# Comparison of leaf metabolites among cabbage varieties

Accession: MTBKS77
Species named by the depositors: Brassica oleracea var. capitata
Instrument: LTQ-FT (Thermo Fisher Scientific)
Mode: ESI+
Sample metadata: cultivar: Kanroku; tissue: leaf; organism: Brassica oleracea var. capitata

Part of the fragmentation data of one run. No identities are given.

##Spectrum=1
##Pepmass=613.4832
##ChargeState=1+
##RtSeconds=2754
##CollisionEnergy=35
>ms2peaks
595.544;100
521.420;47
539.463;28
503.487;19
448.127;14
577.486;13
489.405;12
335.182;10
529.259;10
557.255;10
543.362;10
313.272;7
333.349;7
447.386;7

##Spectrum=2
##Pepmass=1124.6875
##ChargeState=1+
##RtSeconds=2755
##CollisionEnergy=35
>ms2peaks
1065.652;100
1066.663;89
1106.670;24
1105.643;21
994.589;8
995.636;5
1037.677;4
1096.668;4
1095.615;3
1038.645;3
863.462;3
898.532;2

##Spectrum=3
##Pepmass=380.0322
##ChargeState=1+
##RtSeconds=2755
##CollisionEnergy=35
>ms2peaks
311.908;100

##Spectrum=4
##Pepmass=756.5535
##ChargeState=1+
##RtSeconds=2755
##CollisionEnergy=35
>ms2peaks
496.311;100
644.684;59
478.544;58
500.464;37
669.426;37
267.071;32
721.087;25
654.629;20
658.536;17
545.429;17
726.650;14
738.312;11
489.363;11
288.321;10

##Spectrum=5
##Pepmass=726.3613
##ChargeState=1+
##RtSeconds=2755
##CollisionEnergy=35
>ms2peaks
613.524;100
627.330;87
628.453;86
614.502;45
609.184;38
563.388;33
690.396;33
567.420;32
378.055;26
615.455;25
707.323;24
585.473;24
648.597;23
328.343;22

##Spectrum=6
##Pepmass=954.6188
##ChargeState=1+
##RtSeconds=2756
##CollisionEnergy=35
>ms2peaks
613.394;100
936.405;31
774.661;25
861.666;23
595.551;20
822.620;16
797.656;14
682.756;13
609.208;12
695.263;11
499.088;11
736.820;10
475.486;8
745.251;8

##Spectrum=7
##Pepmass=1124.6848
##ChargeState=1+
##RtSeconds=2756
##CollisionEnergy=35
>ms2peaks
1065.683;100
1066.640;84
1105.686;21
1106.650;20
994.619;7
995.683;6
1037.673;3
1038.654;3
1095.640;3
1096.653;2

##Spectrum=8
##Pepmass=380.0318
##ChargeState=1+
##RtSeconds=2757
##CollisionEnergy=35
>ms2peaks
311.929;100

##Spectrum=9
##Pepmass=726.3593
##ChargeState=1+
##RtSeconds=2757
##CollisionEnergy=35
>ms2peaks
627.429;100
707.322;89
614.281;47
628.356;45
613.329;43
631.570;32
597.268;30
575.513;22
666.374;19
629.249;18
291.045;18
431.411;17
350.170;16
695.834;15

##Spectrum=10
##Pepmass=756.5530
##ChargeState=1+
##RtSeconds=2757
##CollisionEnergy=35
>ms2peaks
644.492;100
478.368;93
500.381;81
738.468;28
643.581;28
737.645;25
518.434;25
615.520;21
442.477;18
658.065;18
573.322;16
686.471;16
559.374;15
608.628;13

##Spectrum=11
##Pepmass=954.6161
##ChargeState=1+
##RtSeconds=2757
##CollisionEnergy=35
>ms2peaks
613.465;100
792.118;45
936.321;31
335.329;29
922.293;26
571.098;22
937.553;21
832.047;20
932.076;19
762.524;18
595.271;16
685.634;15
872.830;12
660.685;12

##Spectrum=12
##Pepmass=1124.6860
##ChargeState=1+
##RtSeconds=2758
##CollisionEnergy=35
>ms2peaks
1066.682;100
1065.796;80
1106.666;29
1105.669;13
995.627;8
994.505;5
1096.699;5
1038.667;5
1095.636;2
1037.648;2

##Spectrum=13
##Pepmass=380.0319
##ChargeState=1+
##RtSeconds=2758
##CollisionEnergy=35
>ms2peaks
311.963;100

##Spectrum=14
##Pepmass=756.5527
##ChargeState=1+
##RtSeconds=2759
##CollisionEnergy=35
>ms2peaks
500.260;100
644.531;94
496.425;59
737.710;42
554.032;37
478.397;34
738.449;32
615.647;20
658.696;18
559.440;17
652.343;13
614.589;13
720.437;13
657.951;12

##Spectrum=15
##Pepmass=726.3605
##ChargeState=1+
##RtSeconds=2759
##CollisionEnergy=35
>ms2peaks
613.348;100
627.494;60
708.060;41
614.324;33
628.424;25
584.592;23
682.318;21
227.289;21
612.577;20
333.240;18
669.262;16
648.229;14
708.774;14
595.581;13

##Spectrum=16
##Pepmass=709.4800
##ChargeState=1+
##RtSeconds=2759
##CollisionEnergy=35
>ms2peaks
597.504;100
611.522;12
691.456;11
500.519;6
557.114;5
471.057;4
327.302;4
561.818;4
555.377;3
692.299;3
339.179;3
541.448;3
576.896;2
279.094;2

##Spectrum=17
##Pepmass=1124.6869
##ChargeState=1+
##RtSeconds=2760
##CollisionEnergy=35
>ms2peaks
1066.627;100
1065.604;89
1106.654;24
1105.688;23
994.540;7
995.590;6
1037.680;4
1038.726;4
1096.624;4
1095.630;3
863.486;2

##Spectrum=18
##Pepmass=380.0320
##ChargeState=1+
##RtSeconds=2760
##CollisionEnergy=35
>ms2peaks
311.932;100

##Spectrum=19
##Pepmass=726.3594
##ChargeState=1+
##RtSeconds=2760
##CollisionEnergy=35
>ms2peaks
627.410;100
613.476;62
596.467;61
329.313;36
398.451;35
628.453;26
707.736;25
609.317;23
321.969;21
523.258;19
583.557;17
350.915;17
597.409;16
365.815;16

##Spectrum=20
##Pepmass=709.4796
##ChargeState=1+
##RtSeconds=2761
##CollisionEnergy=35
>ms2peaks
597.432;100
691.516;15
611.366;7
578.631;4
670.620;4
453.177;3
595.404;3
592.656;3
541.689;3
415.288;3
269.294;3
504.450;3
677.057;3
313.053;2

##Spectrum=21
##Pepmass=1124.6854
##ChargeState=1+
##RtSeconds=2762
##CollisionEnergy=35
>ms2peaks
1066.637;100
1065.688;70
1106.641;26
1105.672;14
995.615;7
994.616;6
1038.683;4
1096.705;4
1037.700;3
1095.625;3
899.566;2
864.495;2
863.524;2

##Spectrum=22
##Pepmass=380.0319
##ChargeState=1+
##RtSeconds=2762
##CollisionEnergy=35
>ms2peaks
311.946;100

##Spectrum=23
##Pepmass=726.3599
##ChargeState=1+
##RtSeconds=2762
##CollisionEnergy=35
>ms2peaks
613.398;100
627.521;50
614.272;39
628.559;37
632.457;33
371.399;27
592.500;24
609.425;22
641.601;19
236.251;14
243.119;14
707.172;14
341.422;14
653.218;13

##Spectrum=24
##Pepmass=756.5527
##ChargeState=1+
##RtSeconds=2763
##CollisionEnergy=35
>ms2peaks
500.411;100
644.514;47
478.391;39
496.507;25
738.579;23
615.310;13
736.917;12
673.624;8
658.602;8
441.100;7
573.802;7
322.212;6
614.452;6
643.535;6

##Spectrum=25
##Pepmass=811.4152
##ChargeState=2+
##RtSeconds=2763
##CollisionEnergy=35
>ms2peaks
736.592;100
679.898;29
680.589;28
1164.574;18
788.122;17
737.445;16
722.672;14
666.108;12
1165.605;11
793.154;9
1065.493;7
1221.572;6
794.066;5
1222.626;5

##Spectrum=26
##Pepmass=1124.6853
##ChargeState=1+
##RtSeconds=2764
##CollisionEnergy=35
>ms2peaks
1066.635;100
1065.698;79
1106.633;28
1105.665;16
995.671;8
994.573;6
1096.618;3
1038.628;3
1095.553;3
1037.700;3
1062.792;2

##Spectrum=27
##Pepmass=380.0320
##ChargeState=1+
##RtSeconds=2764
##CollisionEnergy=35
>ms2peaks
311.937;100

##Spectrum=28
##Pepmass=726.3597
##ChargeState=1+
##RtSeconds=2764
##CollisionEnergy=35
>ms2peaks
613.508;100
628.540;69
627.432;63
707.485;56
637.702;45
708.288;36
585.246;18
430.301;14
287.053;13
690.416;12
614.285;12
689.445;10
645.936;10
639.325;10

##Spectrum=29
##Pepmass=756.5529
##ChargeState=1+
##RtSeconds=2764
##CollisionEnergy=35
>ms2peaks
500.426;100
658.567;64
644.559;60
478.347;48
496.125;36
732.846;31
673.442;29
738.325;28
628.170;21
676.215;20
707.447;17
230.276;16
699.029;15
573.233;14

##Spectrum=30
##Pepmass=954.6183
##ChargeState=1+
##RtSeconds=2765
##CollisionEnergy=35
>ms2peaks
613.504;100
935.100;43
882.844;32
937.913;26
698.350;24
924.178;21
936.577;17
792.292;16
629.425;15
595.258;14
876.647;13
467.015;13
687.727;13
697.451;11

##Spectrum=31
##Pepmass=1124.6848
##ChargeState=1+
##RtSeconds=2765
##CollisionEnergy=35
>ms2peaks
1066.654;100
1065.715;79
1106.656;27
1105.645;19
995.615;7
994.547;6
1096.787;4
1038.722;4
1037.636;3
1095.634;2
898.634;2
863.531;2

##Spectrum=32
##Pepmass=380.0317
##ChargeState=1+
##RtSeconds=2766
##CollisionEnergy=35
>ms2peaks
311.960;100

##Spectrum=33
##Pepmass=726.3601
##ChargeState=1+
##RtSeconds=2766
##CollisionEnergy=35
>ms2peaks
627.487;100
613.321;65
614.576;40
707.386;30
371.395;24
669.335;23
628.347;17
596.295;14
690.529;13
538.385;11
609.001;10
587.516;10
616.475;9
353.329;9

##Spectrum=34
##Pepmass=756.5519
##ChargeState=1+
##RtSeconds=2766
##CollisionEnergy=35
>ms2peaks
496.441;100
500.240;80
644.493;76
658.327;52
545.638;17
573.543;14
541.686;13
547.739;13
711.427;11
598.562;11
440.997;10
517.996;8
294.278;8
660.237;8

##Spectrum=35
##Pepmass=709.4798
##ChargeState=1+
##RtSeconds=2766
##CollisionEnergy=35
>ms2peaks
597.547;100
611.438;19
691.247;18
453.245;5
596.793;5
629.571;5
663.491;5
578.323;4
579.489;4
500.471;4
523.639;3
638.529;3
395.418;2
561.323;2

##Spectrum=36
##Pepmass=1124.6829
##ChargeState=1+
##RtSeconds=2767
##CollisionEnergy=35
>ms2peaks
1066.630;100
1065.627;73
1106.634;27
1105.644;18
995.592;6
994.573;6
1096.589;5
1037.714;3
1038.623;3
864.525;3
1095.617;2

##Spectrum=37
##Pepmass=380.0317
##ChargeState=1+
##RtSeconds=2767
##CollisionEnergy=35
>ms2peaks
312.040;100

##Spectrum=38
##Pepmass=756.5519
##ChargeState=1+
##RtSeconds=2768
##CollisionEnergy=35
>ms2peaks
644.403;100
500.414;55
496.307;36
615.508;28
658.710;26
643.336;24
738.087;22
719.711;20
501.176;18
614.363;14
519.544;13
502.491;12
545.403;10
736.541;10

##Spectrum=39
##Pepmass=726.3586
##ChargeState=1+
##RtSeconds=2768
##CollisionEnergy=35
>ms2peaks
613.475;100
627.346;70
708.218;65
707.431;62
498.486;56
241.103;41
690.712;40
612.372;35
632.261;30
627.993;26
614.667;25
296.877;24
492.543;23
511.417;21

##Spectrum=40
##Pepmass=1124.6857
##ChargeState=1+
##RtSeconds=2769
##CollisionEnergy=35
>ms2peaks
1065.651;100
1066.636;94
1106.604;24
1105.647;23
994.603;8
995.662;7
1095.667;4
1038.624;4
1037.695;3
1096.643;3
863.474;3
864.613;2

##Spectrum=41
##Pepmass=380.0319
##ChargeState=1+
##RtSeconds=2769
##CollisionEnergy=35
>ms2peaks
311.964;100

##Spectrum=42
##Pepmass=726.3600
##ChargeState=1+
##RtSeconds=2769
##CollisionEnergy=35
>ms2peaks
627.447;100
613.376;68
614.387;36
707.437;29
708.630;24
570.917;18
491.719;16
361.098;12
371.222;12
631.566;12
609.615;12
556.050;12
628.454;11
637.187;10

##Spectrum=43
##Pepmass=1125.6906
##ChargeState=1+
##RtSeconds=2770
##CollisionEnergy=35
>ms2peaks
1066.722;100
1067.616;69
1106.678;26
1066.055;18
1107.680;17
995.713;6
996.634;5
1096.687;3
1038.650;3
1039.619;3
1097.644;2
995.107;2

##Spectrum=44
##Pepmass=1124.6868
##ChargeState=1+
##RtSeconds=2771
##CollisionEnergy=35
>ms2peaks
1066.678;100
1065.682;80
1106.686;24
1105.716;19
995.655;7
994.554;6
1038.699;4
1096.753;3
1095.727;3
1037.699;3
949.627;2

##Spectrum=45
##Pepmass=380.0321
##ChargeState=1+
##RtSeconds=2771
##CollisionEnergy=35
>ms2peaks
311.930;100

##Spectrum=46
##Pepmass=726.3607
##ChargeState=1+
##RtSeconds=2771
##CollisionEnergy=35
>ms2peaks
613.494;100
627.322;65
708.644;35
596.404;27
571.185;21
628.346;20
609.385;19
666.544;16
273.084;14
585.500;13
707.277;12
709.450;11
631.539;11
347.282;11

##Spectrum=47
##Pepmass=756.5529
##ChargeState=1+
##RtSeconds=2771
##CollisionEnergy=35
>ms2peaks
643.359;100
500.482;64
644.358;58
496.339;56
478.310;55
658.382;45
369.238;44
738.167;41
571.601;35
597.395;35
557.461;32
607.614;25
598.442;24
518.457;21

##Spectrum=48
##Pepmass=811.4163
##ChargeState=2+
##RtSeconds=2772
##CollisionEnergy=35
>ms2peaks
736.654;100
680.123;45
737.443;22
788.556;14
1165.582;13
1164.539;12
722.681;11
666.540;10
681.015;9
787.821;7
1065.444;6
793.258;6
802.039;6
794.014;5

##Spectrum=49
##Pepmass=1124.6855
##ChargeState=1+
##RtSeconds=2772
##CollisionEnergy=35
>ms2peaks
1065.686;100
1066.635;85
1105.703;23
1106.654;22
994.557;8
995.563;6
1038.731;3
1095.671;3
1037.635;3
1096.698;3
864.511;2
863.491;2
898.527;2

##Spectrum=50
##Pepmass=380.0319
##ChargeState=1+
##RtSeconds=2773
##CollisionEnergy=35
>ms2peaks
311.972;100

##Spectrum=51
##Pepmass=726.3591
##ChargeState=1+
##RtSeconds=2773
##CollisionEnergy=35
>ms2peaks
613.334;100
627.514;73
707.925;55
614.550;53
317.292;28
334.275;26
631.724;19
497.595;14
628.506;13
299.218;11
487.401;9
540.477;8
571.481;8
584.646;8

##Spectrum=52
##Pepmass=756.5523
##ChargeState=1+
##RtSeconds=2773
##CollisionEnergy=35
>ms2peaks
500.303;100
478.552;66
644.453;41
737.569;38
677.518;30
496.235;26
629.165;26
615.178;25
615.824;23
614.550;23
658.006;22
660.209;12
622.375;11
495.601;11

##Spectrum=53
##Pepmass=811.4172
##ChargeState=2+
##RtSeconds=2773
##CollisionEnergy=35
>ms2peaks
737.055;100
736.364;50
680.457;43
679.759;27
788.191;17
722.854;17
1164.563;15
1165.566;15
666.202;14
788.994;9
793.351;7
1221.581;7
1222.616;7
1065.525;6

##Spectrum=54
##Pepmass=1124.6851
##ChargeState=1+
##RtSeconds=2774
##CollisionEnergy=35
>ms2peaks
1065.667;100
1066.635;88
1106.599;23
1105.660;22
994.572;7
995.597;6
1038.640;4
1095.648;4
1096.661;4
1037.575;3
863.498;3
864.553;2

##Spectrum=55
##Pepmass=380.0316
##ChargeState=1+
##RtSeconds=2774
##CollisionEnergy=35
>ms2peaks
311.945;100

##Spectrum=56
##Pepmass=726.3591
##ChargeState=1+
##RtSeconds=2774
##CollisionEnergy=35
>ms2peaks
627.233;100
613.570;50
708.599;21
628.199;15
596.331;13
614.747;13
595.622;13
628.900;11
707.674;11
587.143;9
470.385;8
609.439;7
640.213;6
632.395;6

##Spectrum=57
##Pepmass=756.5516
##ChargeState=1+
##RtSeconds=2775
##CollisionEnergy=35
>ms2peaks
500.482;100
496.444;89
643.589;74
644.449;53
738.259;51
478.403;41
739.101;32
737.453;29
615.298;21
435.519;17
599.244;15
626.732;14
379.270;14
380.295;12

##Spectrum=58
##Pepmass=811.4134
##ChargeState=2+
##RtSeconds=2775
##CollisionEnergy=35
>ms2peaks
737.004;100
680.501;50
736.349;33
788.270;22
1165.535;21
679.779;20
666.465;16
1164.619;14
722.745;12
793.803;10
1222.625;9
788.941;8
1221.727;8
728.007;7

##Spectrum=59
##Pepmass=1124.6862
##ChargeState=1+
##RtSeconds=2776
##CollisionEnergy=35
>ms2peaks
1066.609;100
1065.617;68
1106.637;24
1105.657;13
995.681;8
994.557;5
1038.581;4
1096.673;3
1095.648;3
1037.593;2

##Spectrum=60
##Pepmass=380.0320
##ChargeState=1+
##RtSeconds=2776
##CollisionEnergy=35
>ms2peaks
311.964;100

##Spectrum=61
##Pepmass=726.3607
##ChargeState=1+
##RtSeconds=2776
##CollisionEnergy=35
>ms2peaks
627.590;100
613.435;98
707.343;25
614.598;20
626.780;17
708.302;16
612.244;15
333.115;14
634.357;12
335.024;10
506.097;9
584.630;9
597.907;9
640.791;9

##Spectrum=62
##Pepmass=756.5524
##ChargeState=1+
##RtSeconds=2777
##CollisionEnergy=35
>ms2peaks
500.304;100
644.597;72
496.481;67
478.312;63
615.482;49
662.509;29
658.418;27
738.498;26
573.314;24
518.338;24
608.657;22
737.730;16
391.429;14
616.578;14

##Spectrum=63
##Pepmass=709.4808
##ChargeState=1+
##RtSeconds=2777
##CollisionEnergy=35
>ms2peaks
597.483;100
611.474;12
691.249;10
638.455;6
663.376;4
515.977;4
540.596;3
598.517;3
361.784;3
596.488;3
592.212;2
666.886;2
377.251;2
537.514;2

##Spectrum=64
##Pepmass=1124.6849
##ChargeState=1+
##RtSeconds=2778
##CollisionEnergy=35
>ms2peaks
1066.634;100
1065.652;68
1106.644;26
1105.662;16
995.593;8
994.539;6
1096.722;4
1038.644;4
1095.646;3
1037.716;2

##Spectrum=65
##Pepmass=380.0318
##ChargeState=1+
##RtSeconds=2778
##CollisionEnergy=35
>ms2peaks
311.943;100

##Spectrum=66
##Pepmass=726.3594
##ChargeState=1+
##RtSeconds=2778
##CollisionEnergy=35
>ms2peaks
613.296;100
627.550;38
707.573;28
628.344;22
585.489;22
708.504;20
614.594;20
371.401;11
470.300;10
595.480;10
596.579;9
313.280;9
503.210;9
507.605;8

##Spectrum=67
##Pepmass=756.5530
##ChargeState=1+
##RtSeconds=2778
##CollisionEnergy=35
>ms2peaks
478.290;100
496.380;75
500.457;59
658.078;57
737.831;37
545.163;21
644.410;19
349.432;19
738.537;15
361.391;14
571.489;12
673.479;10
477.289;10
288.122;10

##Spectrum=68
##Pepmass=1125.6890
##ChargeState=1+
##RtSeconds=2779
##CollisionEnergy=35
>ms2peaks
1066.616;100
1067.606;90
1106.620;28
1107.639;23
1065.840;12
995.660;6
996.699;6
1038.627;5
1096.574;4
1039.681;4
1097.546;3
864.483;3

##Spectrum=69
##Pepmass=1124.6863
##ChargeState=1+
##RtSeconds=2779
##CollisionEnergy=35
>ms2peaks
1066.635;100
1065.689;97
1106.686;25
1105.732;24
994.599;7
995.624;7
1037.667;3
1095.633;3
1038.573;3
1096.716;3
863.488;3

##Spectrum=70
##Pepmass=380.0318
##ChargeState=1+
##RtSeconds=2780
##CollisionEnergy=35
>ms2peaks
311.939;100

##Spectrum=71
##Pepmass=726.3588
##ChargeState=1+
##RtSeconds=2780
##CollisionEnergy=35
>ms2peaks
613.531;100
627.590;70
708.638;32
333.336;29
342.190;25
533.452;21
640.161;18
689.525;17
612.509;16
631.441;15
623.514;14
628.431;14
318.985;13
330.120;13

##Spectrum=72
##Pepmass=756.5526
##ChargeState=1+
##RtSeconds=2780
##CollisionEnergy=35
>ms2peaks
496.228;100
500.488;45
644.418;42
559.379;20
658.507;20
478.447;20
576.699;20
738.637;18
615.258;15
673.700;13
593.889;9
598.421;9
427.225;9
720.543;8

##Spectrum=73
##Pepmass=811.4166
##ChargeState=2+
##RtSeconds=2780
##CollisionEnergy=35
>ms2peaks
736.736;100
680.191;40
737.581;20
1165.568;14
722.732;12
680.975;11
788.140;10
1164.584;10
789.070;9
666.519;9
793.628;9
728.125;6
1222.574;6
1065.471;5

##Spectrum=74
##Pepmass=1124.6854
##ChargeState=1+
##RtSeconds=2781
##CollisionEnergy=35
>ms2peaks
1066.642;100
1065.685;75
1106.665;26
1105.703;18
995.590;7
994.566;6
1038.644;3
1096.773;3
1095.729;3
1037.675;2

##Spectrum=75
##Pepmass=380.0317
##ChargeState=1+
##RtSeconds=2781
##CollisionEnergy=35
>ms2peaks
311.925;100

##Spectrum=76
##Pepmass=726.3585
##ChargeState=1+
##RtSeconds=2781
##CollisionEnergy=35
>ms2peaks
614.458;100
627.543;80
613.449;51
628.359;31
317.320;26
694.391;25
708.606;20
641.470;19
689.809;16
509.352;13
360.281;13
630.851;12
595.437;12
679.597;10

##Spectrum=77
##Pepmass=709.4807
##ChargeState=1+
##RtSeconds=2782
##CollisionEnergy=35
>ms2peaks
597.583;100
596.550;14
691.029;10
611.461;7
691.636;5
543.855;3
664.494;3
579.330;2
577.477;2

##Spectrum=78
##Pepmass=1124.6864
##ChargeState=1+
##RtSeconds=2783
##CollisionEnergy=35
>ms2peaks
1066.634;100
1065.648;81
1106.658;28
1105.670;19
995.642;8
994.521;6
1096.800;4
1038.669;4
1095.615;3
1037.684;2
863.415;2

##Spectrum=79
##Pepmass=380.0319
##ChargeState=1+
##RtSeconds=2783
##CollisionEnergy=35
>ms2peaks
311.952;100

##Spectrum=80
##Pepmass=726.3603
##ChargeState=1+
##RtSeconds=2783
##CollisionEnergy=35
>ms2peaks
613.451;100
627.391;85
315.373;44
443.094;24
628.278;23
614.537;22
632.945;21
285.062;17
596.721;16
463.388;16
707.544;13
631.663;11
558.220;11
706.762;10

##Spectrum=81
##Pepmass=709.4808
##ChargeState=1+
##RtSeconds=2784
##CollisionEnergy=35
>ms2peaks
597.625;100
596.823;21
691.053;10
611.465;8
561.045;4
510.473;3
523.396;3
446.817;3
663.368;3
614.431;3
533.575;2

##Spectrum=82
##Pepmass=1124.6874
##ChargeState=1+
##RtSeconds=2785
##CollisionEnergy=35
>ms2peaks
1066.653;100
1065.693;68
1106.621;25
1105.669;16
995.587;7
994.593;5
1038.671;4
1096.730;4
1095.623;3
864.503;3
1037.675;2

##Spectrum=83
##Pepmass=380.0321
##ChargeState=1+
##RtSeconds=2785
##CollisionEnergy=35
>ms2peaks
311.960;100

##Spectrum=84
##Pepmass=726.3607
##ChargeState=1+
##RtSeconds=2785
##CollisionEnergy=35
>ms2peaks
627.365;100
613.414;99
707.538;62
628.474;48
609.284;43
596.418;36
708.227;31
267.129;30
525.329;29
333.208;26
655.487;25
648.520;23
610.824;21
632.600;20

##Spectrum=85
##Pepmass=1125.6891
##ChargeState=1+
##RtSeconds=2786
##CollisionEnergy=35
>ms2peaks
1066.611;100
1067.627;73
1106.627;21
1107.673;20
995.637;7
996.654;5
1096.601;3
1038.679;3
1039.628;3
1097.662;3

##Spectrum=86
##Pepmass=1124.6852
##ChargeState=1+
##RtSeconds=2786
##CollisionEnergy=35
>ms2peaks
1066.627;100
1065.616;87
1106.630;24
1105.647;19
995.610;7
994.609;7
1038.623;4
1096.642;3
1095.661;3
1037.570;3
864.460;2
863.574;2

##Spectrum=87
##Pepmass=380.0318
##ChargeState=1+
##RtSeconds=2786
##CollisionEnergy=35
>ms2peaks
312.010;100

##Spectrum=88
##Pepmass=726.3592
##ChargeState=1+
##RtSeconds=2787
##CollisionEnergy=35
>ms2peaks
613.717;100
627.389;59
707.467;23
694.219;22
632.800;20
614.643;17
662.640;15
645.601;13
628.476;10
692.627;9
635.480;9
447.133;8
594.417;8
415.306;8

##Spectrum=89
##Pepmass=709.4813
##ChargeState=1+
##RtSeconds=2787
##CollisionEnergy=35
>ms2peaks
597.520;100
611.409;13
596.512;12
690.756;5
691.506;4
607.681;3
663.260;3
665.120;3
614.487;3
505.583;3

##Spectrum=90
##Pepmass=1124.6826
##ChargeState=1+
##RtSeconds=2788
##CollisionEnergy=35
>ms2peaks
1065.681;100
1066.643;98
1106.657;26
1105.711;25
994.648;8
995.653;6
1096.629;4
1038.575;4
1037.666;4
1095.632;4
863.498;2
898.619;2

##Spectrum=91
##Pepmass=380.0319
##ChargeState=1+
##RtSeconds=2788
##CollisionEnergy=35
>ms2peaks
311.934;100
